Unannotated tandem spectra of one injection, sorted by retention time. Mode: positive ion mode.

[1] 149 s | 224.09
(118.110, 0.04),(131.011, 0.02),(139.036, 0.03),
(146.059, 0.03),(162.079, 0.05),(163.995, 1.00),
(166.185, 0.03),(178.070, 0.13),(190.197, 0.02),
(196.041, 0.05),(200.929, 0.04),(206.062, 0.48),
(209.073, 0.03),(219.279, 0.02)

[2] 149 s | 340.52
(240.010, 0.23),(241.016, 0.32),(293.883, 0.48),
(296.364, 0.21),(297.908, 0.17),(304.214, 0.17),
(306.129, 0.19),(317.917, 0.26),(318.694, 0.20),
(321.988, 1.00),(325.395, 0.31),(327.949, 0.17),
(332.158, 0.43),(337.738, 0.23)

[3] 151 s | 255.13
(109.040, 0.21),(121.148, 0.07),(123.043, 0.03),
(135.109, 0.21),(149.056, 0.77),(163.089, 0.03),
(179.006, 0.04),(205.181, 1.00),(226.073, 0.07),
(241.263, 0.03),(244.257, 0.04),(246.158, 0.06),
(247.803, 0.03),(248.884, 0.04)

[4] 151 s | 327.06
(229.183, 0.45),(247.039, 0.22),(252.755, 0.39),
(280.965, 0.39),(281.731, 0.34),(290.801, 0.26),
(293.832, 0.23),(297.334, 0.24),(298.151, 0.53),
(298.779, 0.56),(305.136, 0.60),(309.055, 1.00),
(311.846, 0.39),(317.770, 0.65)

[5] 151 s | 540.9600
(308.805, 0.15),(374.985, 0.28),(441.528, 0.16),
(472.338, 0.16),(481.047, 0.19),(496.527, 0.26),
(502.253, 0.18),(503.181, 0.28),(509.954, 0.23),
(512.510, 0.23),(522.213, 1.00),(523.429, 0.39),
(526.866, 0.45),(527.492, 0.22)

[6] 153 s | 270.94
(105.077, 0.39),(194.775, 0.28),(211.096, 0.79),
(220.234, 0.22),(227.100, 0.73),(230.888, 0.24),
(235.186, 0.43),(239.029, 0.81),(241.961, 0.23),
(242.941, 0.43),(247.116, 0.62),(253.231, 1.00),
(259.168, 0.30),(261.765, 0.41)

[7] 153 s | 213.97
(112.107, 0.05),(140.930, 0.08),(144.059, 0.98),
(158.014, 1.00),(168.077, 0.78),(170.138, 0.36),
(171.911, 0.26),(181.987, 0.12),(186.048, 0.18),
(191.134, 0.09),(195.988, 0.26),(202.260, 0.13),
(204.978, 0.06),(206.876, 0.05)

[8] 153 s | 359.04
(198.088, 0.07),(222.861, 0.07),(225.232, 0.10),
(225.975, 0.07),(253.950, 0.19),(255.113, 1.00),
(255.936, 0.12),(294.187, 0.11),(299.088, 0.09),
(315.765, 0.05),(339.804, 0.08),(340.757, 0.20),
(344.213, 0.13),(350.929, 0.10)

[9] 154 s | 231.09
(129.965, 0.48),(153.830, 0.19),(171.219, 0.24),
(172.102, 0.63),(185.218, 0.27),(202.246, 0.56),
(203.062, 0.39),(212.250, 0.22),(213.110, 0.55),
(216.017, 0.19),(217.041, 0.21),(219.249, 0.72),
(220.160, 1.00),(220.851, 0.50)

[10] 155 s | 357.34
(156.006, 0.04),(198.232, 0.04),(223.240, 0.04),
(224.122, 0.06),(225.057, 0.10),(239.093, 0.05),
(254.064, 1.00),(266.962, 0.05),(268.030, 0.10),
(286.044, 0.09),(297.908, 0.13),(338.676, 0.08),
(339.319, 0.05),(341.952, 0.07)

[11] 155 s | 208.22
(103.115, 0.20),(105.047, 0.02),(120.130, 0.01),
(124.135, 0.02),(131.008, 1.00),(131.995, 0.01),
(134.101, 0.02),(149.026, 0.38),(152.136, 0.02),
(161.853, 0.01),(166.077, 0.07),(166.831, 0.02)

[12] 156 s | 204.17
(104.138, 0.06),(117.991, 0.05),(129.980, 0.05),
(140.894, 0.05),(147.912, 0.20),(157.971, 0.22),
(158.905, 0.09),(161.144, 0.09),(167.818, 0.04),
(175.990, 0.65),(185.945, 1.00),(189.027, 0.31),
(192.139, 0.11),(193.236, 0.21)

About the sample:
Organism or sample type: Okeania lorea
MS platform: LTQ Advantage Max spectrometer
Study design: Cyanobacterial samples identified as Okeania lorea were analysed by LC-MS/MS for GNPS molecular networking.
Sample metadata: method: LTQ Advantage Max
Study: Cyanobacteria, Okeania lorea
